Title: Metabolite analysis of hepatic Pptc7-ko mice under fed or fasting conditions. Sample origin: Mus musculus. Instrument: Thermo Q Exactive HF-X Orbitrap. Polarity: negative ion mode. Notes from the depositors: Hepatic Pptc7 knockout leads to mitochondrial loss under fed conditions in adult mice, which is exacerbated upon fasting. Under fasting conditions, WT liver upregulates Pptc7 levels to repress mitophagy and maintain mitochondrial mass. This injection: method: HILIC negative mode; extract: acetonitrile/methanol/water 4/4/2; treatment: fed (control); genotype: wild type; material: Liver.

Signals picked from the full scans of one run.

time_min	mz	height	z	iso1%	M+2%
0.49	281.1425	3.5e6	-	-	-
0.49	283.9912	3.4e6	-	-	-
0.49	181.0533	3.1e6	-	-	-
0.49	460.2374	2.8e6	-	-	-
0.49	543.2967	2.6e6	-	-	-
0.49	289.1785	2.2e6	-	-	-
0.49	291.1996	2.1e6	-	-	-
0.49	374.6299	1.7e6	-	-	-
0.49	135.0653	1.5e6	-	-	-
0.49	379.2154	1.4e6	-	-	-
0.49	160.0251	1.3e6	-	-	-
0.49	272.0572	1.2e6	-	-	-
0.49	430.8349	1.2e6	-	-	-
0.49	314.0525	1.0e6	-	-	-
0.49	116.9334	9.7e5	-	-	-
0.49	527.2677	9.4e5	-	-	-
0.49	365.9602	9.2e5	-	-	-
0.49	299.0262	7.6e5	-	-	-
0.49	79.9559	5.5e5	-	-	-
0.50	371.9648	4.7e6	-	-	-
0.50	153.0184	2.3e6	-	-	-
0.50	277.1830	2.0e6	-	-	-
0.50	237.0798	1.6e6	-	-	-
0.50	378.0137	1.6e6	-	-	-
0.50	425.2210	1.2e6	-	-	-
0.50	497.3293	9.3e5	-	-	-
0.50	509.2560	8.6e5	-	-	-
0.51	293.9535	3.9e6	-	-	-
0.51	290.2774	3.8e6	-	-	-
0.51	84.9501	2.9e6	-	-	-
0.51	187.0063	2.6e6	-	-	-
0.51	167.0374	2.5e6	-	-	-
0.51	135.9701	2.3e6	-	-	-
0.51	166.9776	2.3e6	-	-	-
0.51	303.9986	2.2e6	-	-	-
0.51	336.1482	2.2e6	-	-	-
0.51	290.2879	1.6e6	-	-	-
0.51	183.0039	1.2e6	-	-	-
0.51	458.2924	1.2e6	-	-	-
0.51	507.1901	2.8e6	-	-	-
